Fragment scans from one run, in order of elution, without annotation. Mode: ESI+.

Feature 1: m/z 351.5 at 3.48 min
[62.1, 4]
[88.0, 4]
[136.2, 7]
[173.5, 16]
[173.5, 8]
[292.2, 4]
[292.4, 9]
[305.4, 6]
[310.4, 9]
[319.4, 8]
[333.4, 7]
[333.5, 24]
[334.4, 7]
[334.5, 6]
[335.5, 9]
[351.5, 26]
[351.5, 100]
[351.5, 59]
[351.6, 12]

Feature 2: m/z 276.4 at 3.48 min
[59.1, 3]
[85.1, 3]
[98.2, 10]
[113.2, 6]
[114.1, 3]
[171.1, 3]
[172.2, 5]
[173.2, 6]
[173.5, 7]
[181.3, 4]
[184.3, 7]
[194.1, 13]
[195.3, 3]
[212.2, 6]
[215.3, 4]
[235.3, 3]
[258.4, 3]
[258.4, 4]
[259.4, 4]
[276.4, 19]
[276.4, 100]
[276.5, 16]

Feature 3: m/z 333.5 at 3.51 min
[83.1, 8]
[86.1, 14]
[88.9, 1]
[111.2, 9]
[125.2, 12]
[128.2, 9]
[138.2, 1]
[142.2, 6]
[184.3, 6]
[202.3, 11]
[206.3, 4]
[216.9, 1]
[228.3, 6]
[255.4, 6]
[269.2, 3]
[272.9, 1]
[283.4, 13]
[301.4, 14]
[315.4, 37]
[333.4, 10]
[333.5, 100]
[333.5, 13]

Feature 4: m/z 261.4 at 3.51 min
[55.1, 5]
[72.2, 100]
[84.1, 45]
[86.2, 3]
[130.2, 11]
[132.2, 76]
[138.2, 3]
[170.3, 8]
[173.1, 1]
[173.5, 3]
[184.3, 13]
[198.3, 8]
[243.4, 5]
[244.4, 15]
[261.4, 10]
[261.4, 12]
[261.4, 8]

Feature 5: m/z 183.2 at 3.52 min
[57.0, 14]
[73.0, 10]
[79.1, 3]
[81.2, 6]
[91.0, 8]
[95.1, 3]
[95.2, 6]
[98.1, 6]
[105.2, 3]
[114.1, 100]
[119.1, 10]
[119.2, 4]
[123.2, 14]
[132.1, 18]
[137.2, 4]
[142.1, 19]
[151.2, 4]
[160.1, 7]
[165.3, 4]
[183.2, 4]
[183.3, 6]
[183.3, 4]

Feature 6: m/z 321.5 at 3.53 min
[63.9, 1]
[69.1, 2]
[121.0, 2]
[172.1, 2]
[173.5, 7]
[173.5, 3]
[217.3, 3]
[229.3, 16]
[243.4, 3]
[261.4, 4]
[271.4, 4]
[275.4, 5]
[289.4, 12]
[303.4, 5]
[303.4, 28]
[304.4, 4]
[321.4, 4]
[321.5, 100]
[321.5, 26]
[321.5, 5]

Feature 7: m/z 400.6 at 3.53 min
[83.1, 14]
[85.1, 17]
[99.1, 48]
[101.2, 12]
[111.2, 49]
[127.2, 66]
[129.2, 16]
[155.2, 100]
[169.2, 76]
[173.2, 29]
[173.5, 27]
[187.2, 63]
[205.3, 14]
[301.4, 16]
[319.4, 17]
[337.5, 14]
[347.5, 24]
[365.4, 23]
[365.5, 32]
[383.5, 20]
[383.5, 22]
[400.6, 27]

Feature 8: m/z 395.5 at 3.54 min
[84.1, 14]
[98.2, 13]
[110.2, 10]
[126.2, 39]
[140.2, 27]
[141.2, 22]
[146.8, 4]
[146.9, 4]
[158.2, 31]
[168.2, 8]
[170.3, 39]
[182.3, 48]
[200.3, 100]
[218.3, 59]
[360.5, 8]
[378.5, 13]
[379.5, 10]
[379.5, 17]

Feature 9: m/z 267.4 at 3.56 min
[136.2, 14]
[169.2, 2]
[173.5, 7]
[179.2, 9]
[196.3, 12]
[203.3, 14]
[207.3, 13]
[207.3, 5]
[221.3, 12]
[222.3, 6]
[231.3, 28]
[235.3, 5]
[249.4, 46]
[250.4, 12]
[267.4, 9]
[267.4, 100]
[267.4, 21]

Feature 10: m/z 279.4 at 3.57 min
[147.2, 4]
[149.2, 22]
[165.3, 2]
[172.1, 5]
[173.5, 3]
[179.3, 2]
[201.2, 11]
[201.3, 2]
[205.3, 6]
[216.1, 9]
[219.3, 35]
[219.3, 4]
[220.3, 3]
[234.3, 3]
[235.4, 2]
[247.4, 10]
[248.3, 3]
[261.4, 13]
[262.4, 5]
[279.4, 100]
[279.4, 57]
[279.4, 12]

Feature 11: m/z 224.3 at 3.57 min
[57.0, 6]
[58.1, 15]
[60.1, 6]
[73.0, 10]
[79.1, 14]
[91.0, 6]
[91.1, 10]
[93.2, 50]
[95.1, 5]
[114.1, 100]
[121.2, 21]
[132.1, 50]
[142.1, 34]
[155.1, 8]
[156.1, 7]
[160.1, 56]
[165.2, 34]
[183.2, 8]
[201.2, 7]
[224.3, 8]
[224.4, 90]
[224.4, 69]

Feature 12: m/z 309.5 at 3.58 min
[59.1, 27]
[69.1, 3]
[145.9, 3]
[173.5, 11]
[246.4, 9]
[247.4, 7]
[249.4, 7]
[259.4, 6]
[273.4, 6]
[274.4, 6]
[277.4, 13]
[291.4, 34]
[292.4, 11]
[292.4, 9]
[309.4, 11]
[309.5, 100]
[309.5, 36]
[309.5, 6]

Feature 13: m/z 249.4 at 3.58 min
[59.1, 1]
[85.0, 5]
[105.1, 1]
[105.2, 1]
[126.1, 1]
[127.2, 1]
[144.1, 2]
[173.5, 2]
[173.5, 2]
[187.3, 1]
[188.3, 9]
[189.3, 2]
[203.3, 12]
[216.3, 15]
[227.2, 2]
[231.3, 100]
[232.3, 3]
[232.3, 1]
[249.3, 5]
[249.4, 52]
[249.4, 7]
[249.4, 1]

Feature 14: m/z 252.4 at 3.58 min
[88.1, 8]
[126.1, 2]
[148.3, 5]
[164.2, 3]
[165.3, 5]
[176.3, 15]
[188.1, 7]
[192.3, 4]
[208.3, 6]
[211.1, 1]
[212.2, 3]
[220.3, 3]
[220.3, 8]
[234.3, 7]
[234.4, 4]
[252.3, 5]
[252.4, 4]
[252.4, 19]
[252.4, 5]
[252.4, 100]
[252.4, 21]

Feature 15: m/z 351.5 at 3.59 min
[101.2, 7]
[146.8, 5]
[146.9, 4]
[147.9, 5]
[164.1, 4]
[231.3, 8]
[279.1, 4]
[288.4, 6]
[291.4, 7]
[305.5, 6]
[315.4, 7]
[319.4, 11]
[333.4, 10]
[333.5, 26]
[334.4, 8]
[334.5, 15]
[334.5, 9]
[351.4, 7]
[351.5, 29]
[351.5, 100]
[351.5, 54]
[351.6, 8]

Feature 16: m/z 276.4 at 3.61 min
[85.1, 9]
[98.2, 3]
[108.2, 4]
[113.2, 23]
[129.2, 3]
[131.2, 5]
[132.1, 2]
[173.1, 1]
[173.5, 5]
[181.3, 6]
[189.1, 2]
[194.1, 4]
[198.3, 3]
[206.3, 5]
[212.2, 7]
[241.3, 4]
[254.1, 2]
[258.4, 4]
[258.4, 3]
[276.4, 17]
[276.4, 100]
[276.5, 18]

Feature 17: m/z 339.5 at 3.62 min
[173.5, 21]
[177.2, 4]
[220.3, 5]
[265.4, 8]
[279.4, 7]
[294.4, 7]
[294.4, 7]
[307.4, 11]
[307.4, 15]
[321.4, 15]
[321.5, 36]
[322.4, 16]
[322.4, 19]
[322.5, 8]
[339.5, 19]
[339.5, 100]
[339.5, 66]
[339.6, 13]

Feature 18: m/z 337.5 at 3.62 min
[70.1, 11]
[85.1, 5]
[87.1, 11]
[107.0, 4]
[130.2, 10]
[146.8, 5]
[146.9, 4]
[173.5, 8]
[233.2, 8]
[274.4, 8]
[277.4, 7]
[292.4, 8]
[305.4, 16]
[306.5, 10]
[319.4, 22]
[320.4, 4]
[320.4, 11]
[320.5, 7]
[337.4, 12]
[337.5, 100]
[337.5, 100]
[337.6, 19]

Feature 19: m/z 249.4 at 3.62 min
[59.1, 9]
[88.1, 100]
[99.1, 2]
[120.2, 8]
[122.2, 9]
[140.2, 18]
[146.2, 19]
[164.2, 13]
[173.5, 5]
[188.1, 3]
[205.3, 4]
[205.3, 3]
[206.1, 6]
[211.1, 2]
[215.3, 27]
[219.3, 3]
[233.3, 49]
[233.3, 6]
[233.4, 8]
[234.3, 4]

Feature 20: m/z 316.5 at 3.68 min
[79.9, 1]
[81.2, 2]
[84.2, 4]
[85.1, 6]
[87.1, 4]
[99.1, 3]
[102.2, 5]
[115.2, 5]
[123.2, 3]
[159.2, 23]
[163.2, 1]
[176.3, 20]
[178.2, 1]
[216.3, 90]
[217.3, 4]
[242.4, 2]
[270.8, 1]
[274.9, 1]
[281.4, 3]
[316.5, 11]
[316.5, 3]
[316.5, 100]

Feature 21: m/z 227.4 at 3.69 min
[55.1, 11]
[81.2, 1]
[83.2, 6]
[85.0, 1]
[100.2, 100]
[107.2, 1]
[111.2, 1]
[115.1, 1]
[117.3, 1]
[120.1, 1]
[149.2, 1]
[164.1, 1]
[167.3, 1]
[173.5, 2]
[182.1, 1]
[209.4, 22]
[227.3, 1]
[227.4, 1]
[227.4, 42]

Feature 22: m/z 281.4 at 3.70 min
[69.1, 1]
[81.2, 2]
[147.2, 31]
[173.5, 4]
[197.2, 1]
[217.2, 3]
[218.3, 3]
[222.3, 2]
[246.4, 2]
[249.3, 2]
[249.4, 3]
[263.4, 3]
[263.4, 8]
[264.3, 4]
[264.4, 6]
[281.4, 3]
[281.4, 8]
[281.4, 100]
[281.5, 8]

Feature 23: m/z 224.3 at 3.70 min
[57.0, 8]
[58.1, 10]
[60.1, 6]
[73.0, 6]
[79.1, 12]
[91.1, 8]
[93.2, 41]
[98.1, 7]
[114.1, 100]
[121.2, 18]
[132.1, 15]
[142.1, 61]
[156.1, 5]
[160.1, 25]
[164.2, 6]
[165.2, 27]
[178.3, 11]
[206.3, 12]
[224.3, 11]
[224.4, 91]
[224.4, 95]
[224.4, 4]

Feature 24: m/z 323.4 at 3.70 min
[69.1, 3]
[173.5, 10]
[174.2, 7]
[259.3, 10]
[260.3, 6]
[277.4, 6]
[291.4, 100]
[291.4, 13]
[292.4, 10]
[305.4, 20]
[305.5, 11]
[306.4, 8]
[306.4, 8]
[323.4, 71]
[323.5, 84]
[323.5, 28]
[323.6, 7]

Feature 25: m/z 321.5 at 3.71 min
[136.2, 5]
[173.5, 4]
[173.5, 5]
[226.1, 2]
[229.3, 8]
[261.4, 5]
[263.2, 3]
[264.3, 2]
[264.9, 2]
[272.4, 4]
[275.4, 8]
[289.4, 46]
[290.4, 5]
[303.4, 4]
[303.4, 14]
[304.4, 6]
[321.4, 10]
[321.5, 100]
[321.5, 34]
[321.5, 24]

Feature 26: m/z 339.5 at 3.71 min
[69.1, 5]
[85.1, 5]
[146.8, 5]
[146.9, 7]
[146.9, 5]
[190.3, 8]
[226.3, 11]
[276.4, 9]
[294.4, 8]
[294.4, 16]
[295.4, 8]
[304.4, 8]
[307.4, 19]
[321.4, 17]
[321.5, 26]
[322.4, 19]
[322.5, 9]
[339.5, 14]
[339.5, 100]
[339.5, 70]
[339.6, 11]

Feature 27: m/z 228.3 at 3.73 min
[55.1, 19]
[80.1, 19]
[88.1, 17]
[95.2, 11]
[100.2, 100]
[101.2, 69]
[115.1, 8]
[120.1, 16]
[122.2, 46]
[126.1, 9]
[126.2, 15]
[150.2, 15]
[164.1, 10]
[164.1, 6]
[168.3, 69]
[182.1, 8]
[210.4, 27]
[228.3, 37]
[228.3, 75]
[228.4, 26]
[228.4, 71]
[228.5, 20]

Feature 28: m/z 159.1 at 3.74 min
[56.0, 24]
[70.1, 4]
[71.1, 5]
[72.1, 17]
[73.0, 5]
[79.1, 3]
[81.2, 14]
[85.1, 6]
[85.1, 3]
[91.0, 4]
[91.1, 4]
[95.2, 13]
[97.1, 4]
[99.1, 3]
[108.1, 3]
[113.2, 3]
[114.2, 4]
[115.1, 11]
[127.2, 6]
[136.1, 5]
[141.2, 3]
[159.3, 100]

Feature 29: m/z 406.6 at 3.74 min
[126.2, 9]
[146.8, 7]
[146.8, 8]
[146.9, 9]
[168.1, 6]
[173.5, 10]
[190.3, 13]
[208.3, 10]
[325.4, 15]
[329.4, 10]
[347.5, 9]
[371.5, 10]
[375.5, 11]
[388.5, 21]
[389.5, 24]
[389.6, 13]
[406.5, 15]
[406.6, 37]
[406.6, 100]
[406.6, 79]

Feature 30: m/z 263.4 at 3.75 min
[70.1, 6]
[88.1, 3]
[144.2, 9]
[158.3, 19]
[169.2, 1]
[174.3, 9]
[185.3, 6]
[198.3, 6]
[201.3, 3]
[203.3, 3]
[213.3, 41]
[215.3, 1]
[216.3, 18]
[231.3, 32]
[245.4, 26]
[263.4, 7]
[263.4, 100]
[263.4, 3]

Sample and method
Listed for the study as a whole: Synechococcus, environmental samples
MS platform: Orbitrap ID-X
Method: Orbitrap ID-X, positive mode, MS2
Extract: PPL solid-phase extraction
Project: DOM Interlab-LCMS 2021 - lab13
Repository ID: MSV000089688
